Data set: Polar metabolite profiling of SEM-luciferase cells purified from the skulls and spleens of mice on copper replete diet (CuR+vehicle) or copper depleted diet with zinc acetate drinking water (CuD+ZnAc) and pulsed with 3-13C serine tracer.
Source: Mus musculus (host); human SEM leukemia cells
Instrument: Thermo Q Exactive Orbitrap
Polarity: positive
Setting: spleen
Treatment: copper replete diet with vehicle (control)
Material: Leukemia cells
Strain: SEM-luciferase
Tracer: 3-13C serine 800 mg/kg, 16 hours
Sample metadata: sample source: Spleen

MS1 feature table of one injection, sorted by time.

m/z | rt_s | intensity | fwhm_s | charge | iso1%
306.252 | 286 | 3.2e5 | 204 | - | -
477.921 | 286 | 3.0e5 | 38 | - | -
815.434 | 286 | 2.2e5 | 37 | - | -
228.228 | 286 | 1.9e5 | 8 | - | -
246.063 | 286 | 1.7e5 | 13 | - | -
439.357 | 286 | 1.6e5 | 9 | - | -
234.144 | 286 | 1.6e5 | 18 | - | -
702.504 | 286 | 1.6e5 | 41 | - | -
175.147 | 286 | 1.4e5 | 53 | - | -
192.049 | 286 | 1.4e5 | 15 | - | -
140.068 | 287 | 7.4e5 | 18 | - | -
489.332 | 287 | 2.5e5 | 56 | - | -
158.190 | 287 | 2.3e5 | 36 | - | -
179.063 | 287 | 2.0e5 | 106 | - | -
261.123 | 287 | 2.0e5 | 59 | - | -
256.221 | 287 | 1.8e5 | 60 | - | -
157.133 | 288 | 1.7e5 | 46 | - | -
118.120 | 290 | 1.1e6 | 18 | - | -
118.105 | 290 | 2.6e5 | 24 | - | -
147.076 | 290 | 1.8e5 | 7 | - | -
118.111 | 290 | 1.6e5 | 7 | - | -
200.183 | 290 | 1.5e5 | 19 | - | -
269.203 | 290 | 1.4e5 | 63 | - | -
115.050 | 290 | 1.3e5 | 8 | - | -
283.181 | 290 | 1.3e5 | 8 | - | -
297.231 | 290 | 1.2e5 | 10 | - | -
101.071 | 291 | 1.2e6 | 5 | - | -
200.175 | 291 | 6.3e5 | 17 | - | -
73.076 | 291 | 6.2e5 | 7 | - | -
137.082 | 291 | 4.2e5 | 11 | - | -
154.097 | 291 | 2.3e5 | 10 | - | -
448.951 | 292 | 3.1e5 | 38 | - | -
473.980 | 292 | 1.9e5 | 21 | - | -
556.408 | 292 | 1.7e5 | 36 | - | -
709.458 | 292 | 1.6e5 | 18 | - | -
221.118 | 292 | 1.4e5 | 13 | - | -
267.188 | 292 | 1.3e5 | 71 | - | -
129.104 | 293 | 4.0e5 | 38 | - | -
177.142 | 293 | 3.9e5 | 19 | - | -
118.053 | 293 | 2.6e5 | 11 | - | -
461.181 | 293 | 2.0e5 | 20 | - | -
294.106 | 293 | 2.0e5 | 25 | - | -
186.148 | 293 | 1.3e5 | 25 | - | -
188.079 | 294 | 2.1e5 | 10 | - | -
215.128 | 294 | 1.8e5 | 14 | - | -
151.057 | 294 | 1.4e5 | 13 | - | -
199.143 | 294 | 1.4e5 | 36 | - | -
142.064 | 294 | 1.3e5 | 13 | - | -
165.017 | 294 | 1.1e5 | 10 | - | -
118.051 | 295 | 6.6e5 | 15 | - | -
237.192 | 295 | 6.3e5 | 67 | - | -
466.878 | 295 | 4.3e5 | 38 | - | -
838.885 | 295 | 3.8e5 | 24 | - | -
846.876 | 295 | 3.1e5 | 32 | - | -
275.062 | 295 | 2.4e5 | 20 | - | -
192.137 | 295 | 2.3e5 | 71 | - | -
633.008 | 295 | 2.1e5 | 17 | - | -
380.318 | 295 | 1.9e5 | 61 | - | -
601.035 | 295 | 1.8e5 | 14 | - | -
150.064 | 295 | 1.8e5 | 10 | - | -
841.921 | 295 | 1.7e5 | 8 | - | -
333.286 | 295 | 1.6e5 | 24 | - | -
204.113 | 295 | 1.5e5 | 11 | - | -
155.081 | 295 | 1.5e5 | 8 | - | -
571.994 | 295 | 1.4e5 | 32 | - | -
228.228 | 295 | 1.4e5 | 76 | - | -
445.310 | 295 | 1.4e5 | 8 | - | -
456.891 | 295 | 1.3e5 | 33 | - | -
299.150 | 295 | 1.1e5 | 10 | - | -
206.064 | 295 | 1.1e5 | 11 | - | -
104.052 | 296 | 1.4e6 | 23 | - | -
144.080 | 296 | 1.1e6 | 21 | 1 | 10
158.067 | 296 | 6.0e5 | 20 | - | -
143.072 | 296 | 2.0e5 | 20 | - | -
297.123 | 296 | 2.0e5 | 30 | - | -
161.037 | 296 | 1.7e5 | 64 | - | -
219.054 | 296 | 1.5e5 | 64 | - | -
227.100 | 296 | 1.4e5 | 32 | - | -
123.080 | 296 | 1.4e5 | 15 | - | -
155.106 | 296 | 1.4e5 | 9 | - | -
168.076 | 296 | 1.3e5 | 5 | - | -
413.119 | 296 | 1.3e5 | 13 | - | -
189.067 | 296 | 1.3e5 | 15 | - | -
378.150 | 296 | 1.3e5 | 11 | - | -
128.143 | 296 | 1.3e5 | 14 | - | -
256.257 | 296 | 1.2e5 | 10 | - | -
343.279 | 296 | 1.1e5 | 8 | - | -
119.083 | 298 | 9.7e5 | 6 | - | -
129.102 | 298 | 5.0e5 | 16 | - | -
206.093 | 298 | 2.0e5 | 15 | - | -
472.310 | 298 | 1.7e5 | 66 | - | -
181.096 | 298 | 1.5e5 | 8 | - | -
846.412 | 298 | 1.3e5 | 30 | - | -
159.091 | 299 | 1.1e6 | 21 | - | -
109.063 | 299 | 6.4e5 | 20 | - | -
155.068 | 299 | 6.2e5 | 25 | - | -
198.103 | 299 | 2.1e5 | 15 | - | -
152.070 | 299 | 1.8e5 | 22 | - | -
370.313 | 299 | 1.4e5 | 18 | - | -
135.101 | 299 | 1.3e5 | 26 | - | -
441.921 | 299 | 1.3e5 | 8 | - | -
217.101 | 299 | 1.2e5 | 18 | - | -
483.379 | 299 | 1.1e5 | 16 | - | -
118.065 | 300 | 8.8e5 | 22 | - | -
132.080 | 300 | 4.5e5 | 21 | - | -
170.059 | 300 | 4.5e5 | 21 | - | -
188.061 | 300 | 2.0e5 | 20 | - | -
255.201 | 300 | 1.7e5 | 37 | - | -
708.481 | 300 | 1.6e5 | 21 | - | -
72.050 | 300 | 1.3e5 | 46 | - | -
381.152 | 300 | 1.3e5 | 53 | - | -
384.291 | 300 | 1.1e5 | 6 | - | -
283.069 | 300 | 1.1e5 | 9 | - | -
152.034 | 300 | 1.1e5 | 10 | - | -
705.553 | 301 | 1.1e5 | 16 | - | -
222.110 | 301 | 1.0e5 | 7 | - | -
140.044 | 302 | 2.0e5 | 20 | - | -
150.051 | 302 | 1.9e5 | 16 | - | -
216.193 | 302 | 1.1e5 | 28 | - | -
222.146 | 302 | 1.0e5 | 13 | - | -
858.402 | 303 | 1.5e5 | 23 | - | -
86.060 | 303 | 1.2e5 | 51 | - | -
84.508 | 303 | 1.2e5 | 14 | - | -
210.111 | 303 | 1.1e5 | 23 | - | -
174.184 | 303 | 9.5e4 | 8 | - | -
207.102 | 305 | 1.4e5 | 18 | - | -
362.141 | 305 | 1.2e5 | 35 | - | -
157.071 | 305 | 1.1e5 | 18 | - | -
171.076 | 305 | 1.1e5 | 8 | - | -
445.152 | 305 | 1.1e5 | 9 | - | -
118.052 | 306 | 2.1e5 | 16 | - | -
117.057 | 306 | 1.7e5 | 20 | - | -
202.107 | 306 | 1.6e5 | 14 | - | -
150.112 | 306 | 1.4e5 | 54 | - | -
190.107 | 306 | 1.2e5 | 35 | - | -
244.148 | 306 | 1.1e5 | 6 | - | -
283.181 | 306 | 1.1e5 | 14 | - | -
204.132 | 307 | 2.7e5 | 31 | - | -
109.101 | 307 | 1.4e5 | 15 | - | -
152.047 | 307 | 1.0e5 | 10 | - | -
113.023 | 307 | 1.0e5 | 8 | - | -
188.080 | 308 | 1.3e5 | 10 | - | -
200.127 | 308 | 1.0e5 | 37 | - | -
203.102 | 309 | 1.2e6 | 23 | 1 | 14
73.076 | 309 | 9.2e5 | 5 | - | -
112.086 | 309 | 8.6e5 | 22 | - | -
516.004 | 309 | 6.9e5 | 33 | 1 | 22
140.081 | 309 | 4.5e5 | 8 | - | -
166.053 | 309 | 2.9e5 | 17 | - | -
403.096 | 309 | 2.0e5 | 83 | - | -
147.076 | 309 | 1.8e5 | 17 | - | -
189.086 | 309 | 1.4e5 | 17 | - | -
432.255 | 309 | 1.3e5 | 7 | - | -
305.145 | 309 | 1.1e5 | 13 | - | -
244.074 | 310 | 1.4e5 | 18 | - | -
837.590 | 310 | 1.2e5 | 15 | - | -
234.144 | 310 | 1.2e5 | 29 | - | -
421.313 | 311 | 1.4e5 | 52 | - | -
138.054 | 313 | 6.5e5 | 24 | - | -
186.075 | 313 | 3.5e5 | 30 | - | -
709.458 | 313 | 1.3e5 | 10 | - | -
120.069 | 313 | 1.3e5 | 35 | - | -
213.097 | 313 | 1.2e5 | 8 | - | -
419.091 | 313 | 1.1e5 | 30 | - | -
299.150 | 313 | 1.1e5 | 23 | - | -
204.085 | 314 | 6.9e5 | 29 | - | -
157.169 | 314 | 5.5e5 | 31 | - | -
306.087 | 314 | 2.1e5 | 15 | - | -
290.231 | 314 | 1.2e5 | 63 | - | -
149.059 | 314 | 1.1e5 | 8 | - | -
246.164 | 314 | 1.0e5 | 16 | - | -
186.095 | 315 | 1.7e5 | 30 | - | -
328.991 | 315 | 1.1e5 | 10 | - | -
835.574 | 316 | 1.0e5 | 12 | - | -
244.148 | 316 | 8.9e4 | 17 | - | -
188.127 | 317 | 1.3e5 | 50 | - | -
752.375 | 317 | 1.0e5 | 5 | - | -
282.123 | 317 | 8.7e4 | 7 | - | -
244.087 | 318 | 4.5e5 | 20 | - | -
142.122 | 318 | 1.1e5 | 21 | - | -
233.153 | 318 | 1.1e5 | 24 | - | -
72.044 | 319 | 4.1e5 | 43 | - | -
232.077 | 319 | 1.9e5 | 39 | - | -
120.061 | 319 | 1.2e5 | 21 | - | -
172.106 | 319 | 1.1e5 | 20 | - | -
838.601 | 319 | 9.3e4 | 9 | - | -
156.101 | 319 | 8.9e4 | 8 | - | -
84.044 | 321 | 5.7e5 | 39 | - | -
138.076 | 321 | 3.7e5 | 28 | - | -
224.110 | 321 | 2.3e5 | 25 | - | -
158.117 | 321 | 1.9e5 | 41 | - | -
408.091 | 321 | 1.1e5 | 14 | - | -
288.193 | 321 | 9.8e4 | 24 | - | -
443.309 | 321 | 9.1e4 | 7 | - | -
119.081 | 322 | 4.2e5 | 32 | - | -
203.137 | 322 | 2.1e5 | 31 | - | -
102.058 | 322 | 1.7e5 | 23 | - | -
134.081 | 322 | 1.3e5 | 17 | - | -
461.181 | 322 | 1.2e5 | 50 | - | -
131.156 | 322 | 1.0e5 | 12 | - | -
